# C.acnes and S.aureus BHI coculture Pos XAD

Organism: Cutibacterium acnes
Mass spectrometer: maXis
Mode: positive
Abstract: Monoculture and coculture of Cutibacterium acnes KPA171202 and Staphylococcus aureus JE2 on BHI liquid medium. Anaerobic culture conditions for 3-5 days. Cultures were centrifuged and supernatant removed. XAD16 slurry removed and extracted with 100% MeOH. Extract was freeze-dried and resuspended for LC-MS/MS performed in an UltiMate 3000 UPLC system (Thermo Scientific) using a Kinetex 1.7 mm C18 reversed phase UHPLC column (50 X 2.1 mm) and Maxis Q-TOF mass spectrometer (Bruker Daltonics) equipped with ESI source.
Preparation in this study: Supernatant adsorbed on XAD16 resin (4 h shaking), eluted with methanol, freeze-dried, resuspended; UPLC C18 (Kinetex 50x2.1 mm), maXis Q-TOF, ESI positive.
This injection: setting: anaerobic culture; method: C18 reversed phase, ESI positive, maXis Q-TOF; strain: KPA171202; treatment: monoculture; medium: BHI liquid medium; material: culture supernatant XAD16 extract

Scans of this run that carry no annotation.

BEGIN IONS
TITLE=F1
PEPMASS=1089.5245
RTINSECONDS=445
197.1248 58
229.1557 157
233.1276 177
244.0925 55
244.1311 78
245.1146 141
261.1242 697
262.1246 123
279.1374 133
280.1437 70
294.1480 53
326.1294 75
344.1826 75
376.1847 999
377.1896 251
426.1919 62
441.2151 55
454.1936 514
455.1922 139
455.2710 54
473.3076 67
489.2713 145
556.2587 68
573.2703 124
574.2714 76
583.2629 56
583.3209 71
601.2621 686
602.2682 238
686.3564 68
714.2664 56
714.3456 481
715.3442 222
827.4286 55
927.4968 51
1089.5145 54
END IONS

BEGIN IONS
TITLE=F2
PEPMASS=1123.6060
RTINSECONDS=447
199.1086 72
227.1041 147
229.1194 73
229.1556 73
245.1135 86
247.1280 102
295.1635 457
296.1708 80
314.1847 112
342.1836 82
344.1805 999
345.1861 186
392.2180 521
393.2184 129
454.2285 125
455.2162 130
455.2679 182
456.2738 74
472.2404 383
473.2468 123
511.2909 342
512.2887 89
539.2864 912
540.2944 342
541.2934 135
583.3248 625
584.3309 179
585.3364 90
624.3743 98
652.3721 626
653.3741 384
669.4016 80
780.4261 344
781.4444 161
926.5010 146
927.4960 113
END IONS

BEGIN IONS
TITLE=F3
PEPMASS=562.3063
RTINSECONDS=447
101.0747 70
118.0868 79
120.0832 72
136.0756 78
170.0591 94
170.1169 71
171.1472 84
177.1126 86
197.1282 61
199.1110 207
217.1300 61
218.1378 76
227.1012 283
228.1023 72
229.1192 173
229.1533 999
230.1119 72
230.1545 166
231.0910 62
244.1359 95
245.1277 369
295.1652 295
296.1684 70
305.1543 69
314.1876 65
326.1815 91
342.1793 95
344.1792 421
345.1789 64
356.1561 67
358.2187 101
375.2422 108
392.2163 97
427.2683 115
455.2672 147
486.2609 140
END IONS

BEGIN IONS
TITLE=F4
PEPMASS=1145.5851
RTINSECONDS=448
211.1445 17
229.1524 23
230.1128 17
244.1308 49
245.1108 33
286.1785 19
320.1637 18
344.1835 60
345.1857 34
376.1830 25
392.2139 34
428.2173 32
440.2534 28
472.2347 44
489.2309 19
513.2873 17
527.2881 18
539.2923 33
540.2950 27
583.3281 46
638.3487 27
644.3181 18
652.3674 24
653.3811 21
754.3179 20
757.4006 18
780.4288 26
781.4500 19
827.4420 20
852.4990 27
899.4846 21
1046.5176 30
1047.5203 17
1048.5363 21
1143.5018 17
1145.5897 999
END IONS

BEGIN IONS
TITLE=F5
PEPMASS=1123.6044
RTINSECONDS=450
227.1021 47
229.1171 65
244.1326 50
295.1644 503
296.1649 94
314.1867 140
344.1809 718
345.1867 136
392.2179 485
393.2209 108
454.2329 110
455.2163 81
455.2649 134
456.2669 85
472.2387 365
472.2911 64
473.2402 128
511.2895 299
512.2944 75
539.2851 999
540.2893 246
541.2910 85
568.2965 50
583.3221 539
584.3257 209
585.3257 58
624.3814 70
652.3696 791
653.3740 338
654.3759 52
669.3900 87
780.4243 290
781.4222 116
782.4289 102
926.4963 95
927.5100 50
END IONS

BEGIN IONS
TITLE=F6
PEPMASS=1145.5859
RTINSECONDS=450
102.0602 14
215.1388 15
229.1526 25
244.1254 21
245.1138 26
295.1663 23
326.1935 16
338.1393 14
342.1810 12
344.1805 24
345.1727 12
360.1928 19
423.1447 13
437.2083 13
455.2602 33
460.1297 13
472.2340 14
511.2874 13
527.2833 14
532.2506 12
540.2878 17
562.1182 13
575.3272 13
581.3348 15
583.3242 26
585.3063 13
638.3527 17
639.2186 16
653.3771 15
780.4364 13
781.4429 19
827.4296 16
828.4152 24
834.4733 17
852.4902 29
1145.5859 999
END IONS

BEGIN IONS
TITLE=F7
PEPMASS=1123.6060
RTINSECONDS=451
227.1013 171
229.1135 69
229.1564 100
247.1321 53
295.1636 560
296.1632 85
314.1835 124
342.1812 116
343.1822 53
344.1798 779
345.1796 76
392.2187 576
393.2180 137
427.2638 51
454.2274 124
455.2220 89
455.2623 184
456.2696 52
472.2401 303
473.2402 71
486.2753 75
511.2895 360
512.2965 101
539.2851 999
540.2886 288
541.2917 76
583.3264 461
584.3260 153
585.3279 100
652.3678 795
653.3785 259
654.3774 54
780.4305 274
781.4324 115
782.4402 54
926.5008 118
END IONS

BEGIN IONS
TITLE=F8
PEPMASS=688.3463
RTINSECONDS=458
116.0721 103
183.1499 699
184.1520 84
211.1447 652
212.1490 62
217.0842 43
229.1533 180
230.1127 38
244.1330 54
268.0718 321
326.2073 208
335.1505 999
336.1506 182
363.1451 539
364.1473 104
460.1944 113
573.2792 32
END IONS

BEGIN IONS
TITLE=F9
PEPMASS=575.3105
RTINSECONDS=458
126.0583 91
169.1348 54
171.1138 54
183.1516 82
185.0615 47
187.1088 61
195.1146 53
197.1277 65
211.1138 59
211.1445 123
215.1385 999
216.1421 149
223.1521 85
226.1579 62
229.1567 90
230.1141 112
254.1540 75
263.1431 63
270.1417 253
283.0991 58
298.1380 87
304.1602 60
308.1928 101
312.1761 49
313.1547 45
316.1827 109
326.1936 62
343.1860 62
360.1882 64
365.2189 76
366.2078 53
391.2420 58
408.2675 49
409.2383 104
426.2761 55
537.3096 144
END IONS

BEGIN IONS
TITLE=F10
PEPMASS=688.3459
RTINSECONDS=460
116.0715 117
183.1499 600
184.1529 94
211.1443 605
212.1482 66
229.1551 188
268.0717 339
269.0765 68
326.2061 176
327.2104 53
335.1492 999
336.1523 228
363.1439 675
364.1493 140
460.1989 94
END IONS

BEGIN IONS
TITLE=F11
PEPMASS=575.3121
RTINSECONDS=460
167.1198 31
195.1146 51
211.1462 53
215.1391 999
216.1427 169
226.1619 43
230.1160 57
251.1502 37
253.1173 76
254.1490 35
263.1478 35
270.1442 173
298.1403 70
308.1979 93
309.1909 33
316.1861 54
326.2076 35
351.2091 30
365.2238 38
391.2296 64
409.2460 89
519.2993 40
537.2993 66
END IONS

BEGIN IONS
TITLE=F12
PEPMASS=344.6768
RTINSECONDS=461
105.0364 63
105.0726 53
116.0696 217
132.0864 46
137.0782 49
157.0769 32
169.0849 31
173.0997 39
174.0369 31
178.0931 106
183.1473 42
188.1450 255
231.1227 53
234.1490 800
245.1408 33
268.0698 283
269.0749 95
312.1366 31
335.1474 999
336.1560 112
END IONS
